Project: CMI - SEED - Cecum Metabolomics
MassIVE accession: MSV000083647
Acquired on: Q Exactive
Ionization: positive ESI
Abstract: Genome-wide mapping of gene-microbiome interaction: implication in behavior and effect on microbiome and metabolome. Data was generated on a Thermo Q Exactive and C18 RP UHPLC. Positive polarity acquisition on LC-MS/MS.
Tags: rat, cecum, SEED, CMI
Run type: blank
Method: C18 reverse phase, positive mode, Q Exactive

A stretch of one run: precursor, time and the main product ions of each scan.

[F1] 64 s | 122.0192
62.929=4372
78.997=501
79.054=206
84.960=1467
97.008=2124
99.003=176
103.956=662
104.008=203
107.073=595
122.019=9999

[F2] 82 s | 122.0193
62.929=4927
78.997=303
84.960=1605
97.008=2507
99.003=355
102.970=287
103.956=292
107.073=330
116.966=266
120.024=207
122.019=9999

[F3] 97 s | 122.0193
60.987=142
62.929=3401
78.997=642
84.960=1699
97.008=2341
99.003=269
102.970=269
103.956=532
104.008=193
107.073=233
113.848=141
122.019=9999

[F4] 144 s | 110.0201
67.054=479
77.999=1134
87.004=9999
87.047=710
90.948=622

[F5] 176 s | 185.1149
84.960=9999
102.970=951
114.095=520
120.965=480
120.980=572
125.986=433
143.997=1988
185.115=7763

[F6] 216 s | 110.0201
77.999=1401
87.004=9999
96.009=814

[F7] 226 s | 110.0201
69.045=743
77.999=813
87.004=9999

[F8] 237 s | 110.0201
69.045=538
77.999=1261
87.004=9999
96.009=771

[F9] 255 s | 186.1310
84.960=1372
88.022=2541
91.912=1514
102.970=1488
121.966=2588
163.989=2685
186.128=9999

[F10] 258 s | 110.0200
69.045=462
72.937=415
77.999=1064
87.004=9999
96.009=630

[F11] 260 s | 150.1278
123.044=433
150.128=9999

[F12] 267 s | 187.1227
68.972=428
88.022=3498
163.989=1792
187.123=9999

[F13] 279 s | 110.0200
69.045=452
77.999=961
87.004=9999
96.009=832

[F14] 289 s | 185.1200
60.958=684
84.960=9999
102.970=1157
120.965=2324
121.967=846
143.981=889
174.868=723

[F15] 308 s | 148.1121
57.055=553
64.928=2934
85.027=529
89.940=876
105.954=764
107.061=771
107.960=664
121.029=632
123.964=9999
124.015=980
124.960=763
124.968=4870
134.072=624
148.112=8852

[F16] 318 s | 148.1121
50.937=418
64.928=2600
72.937=600
106.957=567
112.022=428
121.028=1791
123.964=8466
124.015=566
124.968=7319
130.967=613
148.112=9999

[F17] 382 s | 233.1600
58.061=3107
75.041=3314
148.112=7674
168.945=4482
174.128=9999

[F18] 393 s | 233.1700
60.966=1916
116.033=2349
148.112=3762
174.128=9999

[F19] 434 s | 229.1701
69.013=596
229.170=9999

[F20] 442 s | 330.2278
153.003=2261
155.019=1833
171.014=9999
172.014=507
221.103=1008
223.118=926
239.113=3401
307.210=1374

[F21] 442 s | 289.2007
90.977=3225
153.003=1929
155.019=2190
171.014=9999
239.113=1088
267.058=1150
285.020=585

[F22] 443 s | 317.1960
64.961=503
85.061=562
155.019=922
167.020=966
169.034=831
171.014=4272
185.030=9999
208.068=678
300.274=576
317.197=8022

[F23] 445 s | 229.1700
58.020=576
229.171=9999

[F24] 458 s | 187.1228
88.021=869
121.966=205
122.964=782
123.964=1082
123.972=161
163.988=1662
164.992=203
187.123=9999

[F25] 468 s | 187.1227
53.948=134
61.902=122
65.907=124
70.887=135
88.022=802
99.124=140
121.966=202
122.964=1010
123.964=1473
135.831=164
163.988=1490
187.123=9999

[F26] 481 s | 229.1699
145.835=485
229.171=9999

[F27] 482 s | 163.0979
72.937=1538
90.948=1105
100.025=348
105.034=382
113.964=7084
122.072=431
122.097=408
123.079=379
131.974=2961
136.087=349
163.098=9999

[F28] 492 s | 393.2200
52.993=723
57.914=726
72.977=792
156.107=751
178.984=716
184.053=770
307.135=1064
309.152=3064
311.167=1296
329.177=9999
347.190=3049

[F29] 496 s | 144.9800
62.929=2160
103.956=1455
121.966=9999
144.982=425

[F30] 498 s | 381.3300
82.897=248
129.048=1966
131.027=319
145.043=2373
163.162=302
259.905=295
363.319=351
381.330=9999

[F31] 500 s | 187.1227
63.927=139
75.105=164
83.085=176
88.022=926
121.966=278
122.964=1933
123.964=1926
146.980=197
163.987=718
187.123=9999

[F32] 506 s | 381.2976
54.989=1475
110.050=1501
129.048=3420
145.043=9999
152.967=1997
305.068=1622
343.126=1949
363.314=1870
379.250=1880

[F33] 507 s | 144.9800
62.929=2131
103.955=1489
121.966=9999
144.982=405

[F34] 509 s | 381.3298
82.986=398
116.841=396
129.049=1546
145.043=1398
224.809=436
273.963=410
381.330=9999

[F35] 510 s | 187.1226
53.037=143
62.984=184
88.022=1238
105.954=230
121.966=411
122.964=1708
123.964=2016
146.980=343
154.954=213
163.988=675
187.123=9999

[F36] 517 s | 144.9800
62.929=1871
103.956=1415
121.966=9999
144.982=402

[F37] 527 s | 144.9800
62.929=2114
103.956=1546
121.966=9999
144.982=414

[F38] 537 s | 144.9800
62.929=1993
103.956=1440
121.966=9999
144.982=434

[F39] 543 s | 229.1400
148.087=759
229.143=9999

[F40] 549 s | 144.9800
62.930=2013
103.956=1444
121.966=9999
144.982=464

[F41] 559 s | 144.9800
62.929=1981
103.956=1462
121.966=9999
144.982=457

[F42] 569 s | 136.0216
53.018=263
54.034=451
62.907=254
64.951=262
68.050=327
94.065=565
95.060=710
109.076=595
110.888=283
115.906=271
121.089=445
136.021=9999

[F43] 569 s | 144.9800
62.929=1854
103.956=1354
121.966=9999
144.982=428

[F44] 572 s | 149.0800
61.091=401
68.050=803
80.050=500
105.034=492
108.055=588
109.076=844
121.028=690
149.082=9999

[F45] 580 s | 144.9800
62.929=2070
103.956=1402
121.966=9999
144.982=460

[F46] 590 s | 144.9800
62.929=2047
103.956=1319
121.966=9999
144.982=442

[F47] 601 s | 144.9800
62.929=2018
103.956=1268
121.966=9999

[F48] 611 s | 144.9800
62.929=1766
103.956=1172
121.966=9999
144.982=465

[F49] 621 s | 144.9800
62.929=1933
103.956=1402
121.966=9999
144.982=469

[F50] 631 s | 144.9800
62.929=1952
103.955=1094
121.966=9999

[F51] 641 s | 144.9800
62.929=1887
103.956=1283
121.966=9999

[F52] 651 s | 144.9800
62.929=1736
103.956=1345
121.966=9999
144.982=466

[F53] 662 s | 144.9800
62.929=1976
103.956=1185
121.966=9999
144.982=532

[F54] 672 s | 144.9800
62.929=1730
103.956=1354
121.966=9999
144.982=470

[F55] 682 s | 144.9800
62.929=2049
103.956=1223
121.966=9999

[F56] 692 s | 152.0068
88.004=9999
89.002=1875
97.010=4025
109.075=1067
110.072=1587
115.964=1601

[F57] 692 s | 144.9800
62.929=2116
103.956=1278
121.966=9999
144.982=526
